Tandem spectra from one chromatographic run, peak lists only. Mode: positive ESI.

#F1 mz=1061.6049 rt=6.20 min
m/z 475.246 [0.09] 493.258 [0.27] 533.290 [0.26] 551.300 [0.63] 552.302 [0.19] 591.330 [0.14] 609.341 [0.50] 610.344 [0.15] 667.383 [0.15] 1061.599 [1.00].

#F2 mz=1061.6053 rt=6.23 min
m/z 475.249 [0.11] 493.258 [0.22] 533.289 [0.27] 551.300 [0.78] 552.303 [0.21] 591.331 [0.21] 609.341 [0.63] 610.346 [0.19] 667.385 [0.17] 1061.600 [1.00].

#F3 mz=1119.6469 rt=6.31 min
m/z 493.258 [0.28] 533.285 [0.24] 534.291 [0.18] 551.300 [0.78] 552.303 [0.59] 591.331 [0.44] 592.333 [0.32] 609.342 [0.63] 610.341 [0.47] 1119.643 [1.00].

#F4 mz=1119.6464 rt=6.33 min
m/z 493.251 [0.37] 533.283 [0.35] 534.295 [0.46] 551.301 [1.00] 552.308 [0.67] 591.326 [0.48] 592.333 [0.56] 609.343 [0.63] 610.346 [0.52] 1119.640 [0.59].

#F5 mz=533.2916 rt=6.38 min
m/z 107.085 [0.03] 109.064 [0.02] 149.096 [0.02] 177.090 [0.03] 181.085 [0.02] 217.085 [0.02] 487.225 [0.02] 501.207 [0.03] 515.233 [0.04] 533.293 [1.00].

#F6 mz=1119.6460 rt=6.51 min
m/z 493.258 [0.47] 494.262 [0.38] 551.298 [1.00] 552.305 [0.67] 591.327 [0.37] 592.330 [0.48] 609.342 [0.79] 610.343 [0.85] 667.375 [0.37] 668.380 [0.33].

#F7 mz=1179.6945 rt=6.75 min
m/z 551.298 [0.15] 552.301 [0.14] 553.301 [0.10] 609.342 [0.16] 610.343 [0.19] 611.340 [0.12] 649.364 [0.05] 651.369 [0.06] 668.375 [0.09] 1179.688 [1.00].

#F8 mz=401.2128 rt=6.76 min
m/z 400.355 [0.11] 401.212 [1.00] 401.358 [0.07].

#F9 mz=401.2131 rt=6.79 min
m/z 400.355 [0.24] 401.158 [0.03] 401.212 [1.00] 401.357 [0.08].

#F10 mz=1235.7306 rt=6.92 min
m/z 529.703 [0.13] 551.296 [0.52] 591.327 [0.24] 609.342 [0.70] 610.337 [0.34] 649.368 [0.28] 667.383 [0.45] 668.376 [0.25] 725.420 [0.20] 1235.719 [1.00].

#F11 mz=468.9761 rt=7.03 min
m/z 169.012 [0.05] 174.066 [0.12] 175.074 [0.05] 186.015 [0.02] 300.970 [0.01] 324.061 [0.01] 326.949 [0.01] 342.072 [0.01] 468.975 [1.00].

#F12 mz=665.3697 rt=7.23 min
m/z 665.367 [1.00].

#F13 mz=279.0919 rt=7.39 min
m/z 201.126 [0.04] 219.100 [0.06] 219.136 [0.06] 233.150 [0.04] 247.095 [0.05] 247.130 [0.06] 251.107 [0.04] 251.145 [0.04] 261.145 [0.05] 279.093 [1.00].

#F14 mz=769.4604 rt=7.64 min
m/z 200.236 [0.15] 201.239 [0.02] 673.414 [0.03] 691.427 [0.13] 692.429 [0.06] 709.437 [0.47] 710.441 [0.21] 751.447 [0.04] 752.444 [0.03] 769.459 [1.00].

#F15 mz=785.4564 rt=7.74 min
m/z 89.974 [0.06] 111.080 [0.07] 250.759 [0.07] 370.727 [0.06] 382.916 [0.07] 689.403 [0.16] 707.421 [0.41] 725.433 [0.94] 767.425 [0.14] 785.459 [1.00].

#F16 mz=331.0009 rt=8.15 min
m/z 98.983 [1.00] 100.988 [0.03] 116.994 [0.07] 140.010 [0.02] 174.991 [0.09] 176.988 [0.17].

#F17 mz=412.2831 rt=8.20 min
m/z 93.069 [0.15] 96.080 [0.83] 112.075 [0.44] 133.101 [0.14] 204.101 [0.16] 269.188 [0.16] 271.225 [0.19] 377.268 [0.16] 394.275 [0.25] 412.284 [1.00].

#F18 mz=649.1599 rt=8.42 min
m/z 176.991 [0.54] 195.002 [1.00] 269.038 [0.18] 309.242 [0.09] 327.252 [0.13] 349.232 [0.71] 367.243 [0.96] 429.199 [0.41] 503.234 [0.35] 521.243 [0.64].

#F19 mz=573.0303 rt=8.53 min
m/z 124.999 [0.84] 143.009 [0.05] 169.025 [1.00] 201.006 [0.07] 203.003 [0.03] 245.032 [0.14] 247.031 [0.04] 267.001 [0.32] 343.009 [0.15] 345.005 [0.06].

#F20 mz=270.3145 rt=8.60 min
m/z 228.128 [0.01] 270.314 [1.00].

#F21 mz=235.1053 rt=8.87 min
m/z 111.053 [0.21] 151.038 [0.55] 152.041 [0.03] 235.105 [1.00].

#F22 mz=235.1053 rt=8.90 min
m/z 111.053 [0.17] 151.038 [0.46] 152.041 [0.01] 235.105 [1.00].

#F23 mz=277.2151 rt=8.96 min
m/z 111.043 [0.11] 121.100 [0.07] 135.116 [0.12] 137.059 [1.00] 147.116 [0.07] 149.131 [0.07] 151.111 [0.08] 203.178 [0.08] 231.173 [0.13] 277.217 [0.59].

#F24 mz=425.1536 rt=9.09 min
m/z 95.084 [0.66] 109.100 [0.78] 121.100 [0.65] 123.116 [0.64] 133.100 [0.71] 161.094 [0.70] 393.205 [0.72] 407.215 [0.62] 407.252 [0.73] 407.295 [1.00].

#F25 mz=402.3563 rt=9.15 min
m/z 283.261 [1.00] 402.355 [0.18].

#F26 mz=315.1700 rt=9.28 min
m/z 114.960 [0.04] 115.967 [0.02] 153.101 [0.04] 154.107 [0.50] 155.111 [0.04] 170.085 [0.93] 171.088 [0.06] 181.085 [0.02] 186.164 [0.04] 315.169 [1.00].

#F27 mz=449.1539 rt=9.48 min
m/z 145.101 [0.02] 365.084 [0.03] 383.096 [0.04] 403.121 [0.20] 408.125 [0.12] 421.131 [0.62] 426.137 [1.00] 431.296 [0.03] 444.147 [0.65] 449.153 [0.19].

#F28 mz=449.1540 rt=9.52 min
m/z 109.100 [0.03] 383.094 [0.05] 385.110 [0.04] 403.120 [0.19] 408.124 [0.12] 421.131 [0.73] 426.136 [1.00] 431.069 [0.05] 444.147 [0.71] 449.153 [0.19].

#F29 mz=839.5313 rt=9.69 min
m/z 184.072 [0.01] 279.061 [0.01] 839.527 [1.00].

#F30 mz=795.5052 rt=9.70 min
m/z 795.500 [1.00] 795.629 [0.03] 795.684 [0.03].

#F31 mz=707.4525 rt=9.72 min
m/z 707.450 [1.00] 707.555 [0.03] 707.603 [0.03].

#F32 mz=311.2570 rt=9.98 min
m/z 81.069 [0.06] 83.085 [0.10] 95.085 [0.08] 97.100 [0.10] 109.100 [0.07] 121.100 [0.06] 135.116 [0.07] 261.219 [0.07] 279.230 [0.11] 311.258 [1.00].

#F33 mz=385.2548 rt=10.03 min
m/z 385.253 [1.00] 385.290 [0.33].

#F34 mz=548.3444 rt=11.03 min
m/z 89.059 [0.06] 117.054 [0.06] 121.101 [0.04] 133.085 [0.07] 149.992 [0.02] 152.819 [0.02] 195.122 [0.04] 309.277 [1.00] 492.730 [0.02] 548.352 [0.04].

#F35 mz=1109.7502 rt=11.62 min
m/z 60.908 [0.01] 385.176 [0.04] 386.175 [0.03] 387.174 [0.02] 414.757 [0.01] 592.586 [0.01] 627.013 [0.01] 825.185 [0.01] 922.946 [0.01] 1109.743 [1.00].

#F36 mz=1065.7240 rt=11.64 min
m/z 1065.719 [1.00] 1065.910 [0.05] 1066.001 [0.05].

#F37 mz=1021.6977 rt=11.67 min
m/z 1021.692 [1.00] 1021.870 [0.05] 1021.958 [0.04].

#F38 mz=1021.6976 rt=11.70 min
m/z 106.065 [0.03] 129.082 [0.03] 464.961 [0.03] 542.324 [0.03] 584.459 [0.03] 704.716 [0.03] 736.368 [0.03] 802.764 [0.03] 822.474 [0.03] 1021.693 [1.00].

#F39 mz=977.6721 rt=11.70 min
m/z 977.667 [1.00] 977.837 [0.04] 977.917 [0.04].

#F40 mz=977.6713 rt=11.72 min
m/z 977.668 [1.00] 977.840 [0.03] 977.918 [0.03].

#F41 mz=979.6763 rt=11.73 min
m/z 977.668 [0.45] 979.674 [1.00].

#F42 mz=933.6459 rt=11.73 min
m/z 933.642 [1.00] 933.801 [0.03] 933.875 [0.04].

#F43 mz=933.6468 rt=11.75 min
m/z 933.642 [1.00] 933.799 [0.05] 933.876 [0.04].

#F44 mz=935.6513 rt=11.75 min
m/z 933.642 [1.00] 933.798 [0.05] 933.875 [0.04] 935.648 [0.71].

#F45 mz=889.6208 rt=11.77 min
m/z 889.616 [1.00] 889.834 [0.03].

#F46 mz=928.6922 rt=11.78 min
m/z 85.046 [0.06] 185.020 [0.09] 185.932 [0.06] 204.163 [0.07] 391.805 [0.09] 487.207 [0.07] 787.976 [0.06] 892.624 [0.57] 893.630 [1.00] 894.618 [0.15].

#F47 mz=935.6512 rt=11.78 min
m/z 69.044 [0.06] 83.034 [0.03] 227.199 [0.10] 360.353 [0.04] 509.440 [0.03] 647.649 [0.04] 762.968 [0.04] 767.958 [0.05] 891.498 [0.04] 935.650 [1.00].

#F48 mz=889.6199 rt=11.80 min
m/z 889.617 [1.00] 889.834 [0.03].

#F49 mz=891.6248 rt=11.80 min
m/z 889.617 [0.94] 889.763 [0.04] 891.622 [1.00].

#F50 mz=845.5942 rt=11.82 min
m/z 845.591 [1.00].

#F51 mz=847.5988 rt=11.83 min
m/z 845.589 [1.00] 845.727 [0.04] 847.595 [0.87].

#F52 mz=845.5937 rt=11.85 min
m/z 845.589 [1.00] 845.790 [0.03].

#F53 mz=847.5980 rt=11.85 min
m/z 845.589 [0.56] 847.595 [1.00].

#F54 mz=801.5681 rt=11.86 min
m/z 801.565 [1.00] 801.749 [0.03].

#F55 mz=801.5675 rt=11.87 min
m/z 801.564 [1.00].

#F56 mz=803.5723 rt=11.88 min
m/z 801.564 [1.00] 803.569 [0.96].

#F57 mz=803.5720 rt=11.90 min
m/z 801.564 [0.73] 803.570 [1.00].

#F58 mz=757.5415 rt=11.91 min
m/z 557.361 [0.01] 757.538 [1.00].

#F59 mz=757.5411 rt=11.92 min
m/z 557.360 [0.01] 757.538 [1.00].

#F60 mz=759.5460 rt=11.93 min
m/z 757.537 [0.63] 759.543 [1.00].

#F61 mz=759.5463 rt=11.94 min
m/z 757.539 [0.51] 759.545 [1.00].

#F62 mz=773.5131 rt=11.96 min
m/z 152.022 [0.05] 208.840 [0.05] 245.733 [0.05] 357.703 [0.05] 385.173 [0.08] 427.402 [0.05] 547.428 [0.09] 713.515 [0.22] 715.508 [0.11] 773.510 [1.00].

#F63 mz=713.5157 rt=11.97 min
m/z 713.512 [1.00].

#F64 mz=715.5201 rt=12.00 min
m/z 714.515 [1.00] 714.626 [0.03] 714.671 [0.03] 715.518 [0.78] 715.625 [0.03] 715.674 [0.03].

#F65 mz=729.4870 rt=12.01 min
m/z 73.024 [0.05] 79.928 [0.04] 313.842 [0.05] 385.174 [0.15] 402.809 [0.04] 445.530 [0.05] 682.766 [0.04] 713.502 [0.12] 714.531 [0.06] 729.486 [1.00].

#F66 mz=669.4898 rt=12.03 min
m/z 669.487 [1.00].

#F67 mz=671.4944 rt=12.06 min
m/z 670.490 [1.00] 671.493 [0.80].

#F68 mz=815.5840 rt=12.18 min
m/z 455.235 [0.01] 615.403 [0.02] 616.402 [0.01] 815.578 [1.00].

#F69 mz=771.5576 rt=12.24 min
m/z 571.377 [0.02] 572.373 [0.01] 771.553 [1.00].

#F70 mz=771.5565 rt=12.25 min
m/z 571.376 [0.03] 572.382 [0.01] 771.554 [1.00].

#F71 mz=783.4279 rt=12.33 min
m/z 270.984 [0.11] 273.178 [0.10] 288.995 [0.02] 329.026 [0.05] 555.217 [1.00] 556.220 [0.25] 557.219 [0.02] 783.426 [0.44].

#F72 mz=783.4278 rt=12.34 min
m/z 270.984 [0.11] 273.178 [0.10] 288.995 [0.03] 329.026 [0.05] 555.217 [1.00] 556.220 [0.25] 557.217 [0.04] 783.425 [0.46].

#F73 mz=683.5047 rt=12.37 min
m/z 483.326 [0.01] 683.502 [1.00].

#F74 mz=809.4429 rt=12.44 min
m/z 270.984 [0.20] 273.179 [0.07] 288.994 [0.05] 299.193 [0.10] 329.025 [0.10] 555.216 [1.00] 556.220 [0.23] 581.232 [0.60] 582.234 [0.14] 809.437 [0.65].

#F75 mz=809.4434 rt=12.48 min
m/z 270.984 [0.16] 273.178 [0.07] 288.994 [0.04] 299.193 [0.09] 329.026 [0.09] 555.216 [1.00] 556.220 [0.23] 581.232 [0.63] 582.235 [0.14] 809.437 [0.83].

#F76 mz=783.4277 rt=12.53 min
m/z 270.984 [0.10] 273.178 [0.09] 288.994 [0.02] 329.026 [0.05] 555.216 [1.00] 556.220 [0.24] 557.219 [0.03] 783.423 [0.43].

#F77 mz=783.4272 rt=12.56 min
m/z 270.984 [0.12] 273.178 [0.09] 329.025 [0.05] 555.216 [1.00] 556.220 [0.26] 783.424 [0.46].

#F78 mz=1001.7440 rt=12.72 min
m/z 96.012 [0.04] 145.169 [0.04] 232.066 [0.05] 414.386 [0.04] 490.589 [0.05] 521.271 [0.04] 701.473 [0.20] 839.390 [0.04] 897.396 [0.05] 1001.739 [1.00].

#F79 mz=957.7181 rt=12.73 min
m/z 58.943 [0.01] 168.973 [0.01] 211.896 [0.01] 290.304 [0.01] 299.336 [0.01] 320.031 [0.01] 657.450 [0.22] 658.453 [0.09] 812.709 [0.01] 957.713 [1.00].

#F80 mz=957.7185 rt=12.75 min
m/z 105.003 [0.02] 208.248 [0.02] 268.925 [0.02] 657.450 [0.33] 658.443 [0.06] 666.169 [0.02] 670.641 [0.02] 827.443 [0.02] 833.463 [0.02] 957.714 [1.00].

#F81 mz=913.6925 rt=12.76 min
m/z 135.880 [0.01] 174.968 [0.01] 238.205 [0.01] 307.161 [0.01] 555.584 [0.01] 613.425 [0.30] 614.428 [0.11] 635.786 [0.01] 653.627 [0.01] 913.688 [1.00].

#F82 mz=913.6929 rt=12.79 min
m/z 60.916 [0.05] 86.942 [0.05] 100.009 [0.05] 255.122 [0.05] 301.123 [0.05] 329.067 [0.05] 340.182 [0.04] 496.837 [0.05] 613.424 [0.40] 913.690 [1.00].

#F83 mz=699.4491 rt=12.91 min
m/z 125.121 [0.01] 126.967 [0.01] 287.197 [0.01] 341.425 [0.01] 419.667 [0.01] 449.942 [0.01] 699.442 [1.00].

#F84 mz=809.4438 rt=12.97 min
m/z 270.984 [0.18] 273.178 [0.10] 288.994 [0.05] 299.194 [0.11] 329.027 [0.08] 509.342 [0.16] 555.217 [1.00] 556.213 [0.06] 581.232 [0.84] 809.439 [0.95].

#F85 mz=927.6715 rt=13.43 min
m/z 90.886 [0.01] 100.040 [0.01] 158.201 [0.01] 182.835 [0.01] 252.265 [0.01] 549.983 [0.01] 653.647 [0.01] 927.666 [1.00].

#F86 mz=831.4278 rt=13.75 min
m/z 270.984 [0.21] 273.179 [0.08] 288.994 [0.03] 321.178 [0.11] 329.025 [0.10] 555.217 [1.00] 556.221 [0.12] 603.216 [0.59] 604.221 [0.09] 831.423 [0.70].

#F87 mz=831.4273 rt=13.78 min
m/z 270.984 [0.22] 273.178 [0.09] 288.995 [0.04] 321.178 [0.13] 329.026 [0.11] 555.217 [1.00] 556.220 [0.21] 603.217 [0.65] 604.220 [0.16] 831.424 [0.69].

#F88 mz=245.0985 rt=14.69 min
m/z 171.116 [0.02] 185.095 [0.03] 189.090 [0.02] 199.110 [0.03] 199.148 [0.02] 203.106 [0.02] 217.121 [0.02] 227.104 [0.04] 227.142 [0.02] 245.097 [1.00].

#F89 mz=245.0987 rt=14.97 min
m/z 99.049 [0.01] 171.115 [0.01] 185.095 [0.03] 185.132 [0.02] 203.068 [0.02] 203.105 [0.02] 217.120 [0.02] 227.106 [0.03] 227.142 [0.03] 245.097 [1.00].

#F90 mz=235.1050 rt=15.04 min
m/z 111.053 [0.19] 151.038 [0.49] 161.095 [0.03] 175.074 [0.06] 175.111 [0.05] 189.090 [0.04] 189.127 [0.04] 207.100 [0.03] 217.120 [0.06] 235.105 [1.00].

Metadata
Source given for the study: environmental samples
Acquired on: LTQ Orbitrap Elite
Study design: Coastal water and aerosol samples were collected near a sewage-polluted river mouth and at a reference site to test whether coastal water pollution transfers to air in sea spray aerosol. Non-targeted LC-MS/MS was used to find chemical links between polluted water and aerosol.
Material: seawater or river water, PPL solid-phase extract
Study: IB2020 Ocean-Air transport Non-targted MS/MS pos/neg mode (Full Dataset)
